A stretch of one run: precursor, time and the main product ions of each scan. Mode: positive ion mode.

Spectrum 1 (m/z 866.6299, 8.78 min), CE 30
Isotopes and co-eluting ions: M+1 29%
strong (>30%): 184.0733 185.0780 708.3607 846.8358
medium (5-30%): 382.0258

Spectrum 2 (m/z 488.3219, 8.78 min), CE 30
strong (>30%): 215.6116 477.8017 292.3786 91.2979 52.1664 75.0416

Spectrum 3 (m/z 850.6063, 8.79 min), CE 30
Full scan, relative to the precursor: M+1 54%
strong (>30%): 184.0732
medium (5-30%): 792.5510

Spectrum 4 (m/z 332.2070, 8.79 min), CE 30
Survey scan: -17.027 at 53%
strong (>30%): 53.0843 269.9255 215.1574 50.9821 168.1766

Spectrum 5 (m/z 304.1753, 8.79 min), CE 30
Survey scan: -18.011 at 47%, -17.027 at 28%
strong (>30%): 55.8192 58.2880

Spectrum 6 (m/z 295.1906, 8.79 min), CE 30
strong (>30%): 266.7359 180.6194 88.6340 224.9728 57.5457 109.4934

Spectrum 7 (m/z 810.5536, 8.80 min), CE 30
strong (>30%): 184.0732
medium (5-30%): 185.0766 186.0776 86.0962
weak (<5%): 146.9823

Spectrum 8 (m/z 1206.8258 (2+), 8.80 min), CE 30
strong (>30%): 184.0729
medium (5-30%): 631.4716 524.3168 490.3285 755.4738 814.5325 632.4696 198.0880 815.5403 828.5597 645.4882 448.3613 357.8522 185.1783

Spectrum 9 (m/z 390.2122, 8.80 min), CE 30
strong (>30%): 149.0233
medium (5-30%): 196.3339 231.6985 189.7541 165.6060 145.3315 101.2027

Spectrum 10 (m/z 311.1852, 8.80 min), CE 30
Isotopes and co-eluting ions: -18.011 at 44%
strong (>30%): 133.1772 51.9150

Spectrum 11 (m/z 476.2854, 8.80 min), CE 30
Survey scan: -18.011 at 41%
strong (>30%): 467.6868 51.8941 304.7150 386.3211 60.9951 78.9476 111.0366 176.7813 193.1913 112.1269 177.1311 84.1110

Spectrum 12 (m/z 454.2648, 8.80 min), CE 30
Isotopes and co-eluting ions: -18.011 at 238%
strong (>30%): 55.7713 423.6666 172.8043 59.1308 255.6509

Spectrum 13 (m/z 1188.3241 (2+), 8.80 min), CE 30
strong (>30%): 184.0739 2327.7124 1032.7045
medium (5-30%): 1142.0978 401.6934 1370.9952 283.6011 324.7412

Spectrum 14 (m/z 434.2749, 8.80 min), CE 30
strong (>30%): 152.0464 392.0450 148.7715 59.5799

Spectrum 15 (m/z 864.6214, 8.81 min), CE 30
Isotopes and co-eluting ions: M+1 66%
strong (>30%): 184.0731

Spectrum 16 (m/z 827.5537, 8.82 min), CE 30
strong (>30%): 645.4837 146.9817 184.0731
medium (5-30%): 769.4789 623.5064 558.6385 136.1572 179.8389 583.4976

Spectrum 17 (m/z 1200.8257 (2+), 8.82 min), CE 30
strong (>30%): 184.0730
medium (5-30%): 631.4742 815.5345 755.4656 524.3055 2322.7991 790.1984 167.3324 526.3464 817.6019 424.9402

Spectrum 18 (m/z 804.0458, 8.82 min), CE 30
strong (>30%): 184.0732
medium (5-30%): 146.9817 631.4677 86.0963 620.4769

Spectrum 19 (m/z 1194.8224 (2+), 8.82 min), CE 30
strong (>30%): 184.0727
medium (5-30%): 199.5649 960.3237 256.6200 442.9738 369.9659

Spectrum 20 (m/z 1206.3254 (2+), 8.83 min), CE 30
strong (>30%): 184.0733
medium (5-30%): 631.4714 524.3117 814.5380 755.4711 645.4871 792.5519 1599.9976 427.8091 2319.1477 351.6177 178.9951 828.5629 555.6259

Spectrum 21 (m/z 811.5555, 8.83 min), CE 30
strong (>30%): 184.0732
medium (5-30%): 86.0964 185.0767 524.3150 146.9825 490.3302 186.0781 125.0001 646.4808 645.4836
weak (<5%): 150.9220 267.1975

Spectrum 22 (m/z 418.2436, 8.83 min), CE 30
strong (>30%): 299.9997 56.7718 106.0876 92.1259 85.7085 136.7949

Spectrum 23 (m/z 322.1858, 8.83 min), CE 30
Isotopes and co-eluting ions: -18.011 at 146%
strong (>30%): 283.0986 234.9742 183.9825 84.0803

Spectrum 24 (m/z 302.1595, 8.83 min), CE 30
strong (>30%): 115.6372 75.4932 57.3915

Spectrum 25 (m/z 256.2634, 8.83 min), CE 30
strong (>30%): 256.2628
medium (5-30%): 89.1709 220.4488 55.4723 68.4859 60.5010 90.3865

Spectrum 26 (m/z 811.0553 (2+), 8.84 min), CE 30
strong (>30%): 184.0731
medium (5-30%): 185.0767 186.0776 524.3151 490.3323 187.0817 631.4717 184.0524

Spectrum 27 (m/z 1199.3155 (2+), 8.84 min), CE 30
strong (>30%): 184.0728 631.4651 814.5355
medium (5-30%): 755.4667 524.3167 815.5353 792.5513 756.4808 174.6790 614.2383 742.3214

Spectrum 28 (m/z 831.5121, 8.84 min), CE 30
strong (>30%): 184.0732
medium (5-30%): 185.0765

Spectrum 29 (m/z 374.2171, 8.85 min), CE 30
strong (>30%): 326.0821 92.5816 104.8351 163.7154 72.9850 86.2015 360.2456

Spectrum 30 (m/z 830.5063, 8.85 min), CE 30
strong (>30%): 184.0732

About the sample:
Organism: Caenorhabditis elegans
Acquired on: Thermo Orbitrap ID-X Tribrid
Study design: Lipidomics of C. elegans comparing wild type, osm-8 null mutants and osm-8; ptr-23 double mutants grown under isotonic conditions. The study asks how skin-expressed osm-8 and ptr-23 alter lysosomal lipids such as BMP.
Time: day 1 adult
Method: positive mode lipidomics, C18
Material: whole worms (day 1 adults)
Medium: NGM plates with OP50, 51 mM NaCl
Genotype: wild type
Title: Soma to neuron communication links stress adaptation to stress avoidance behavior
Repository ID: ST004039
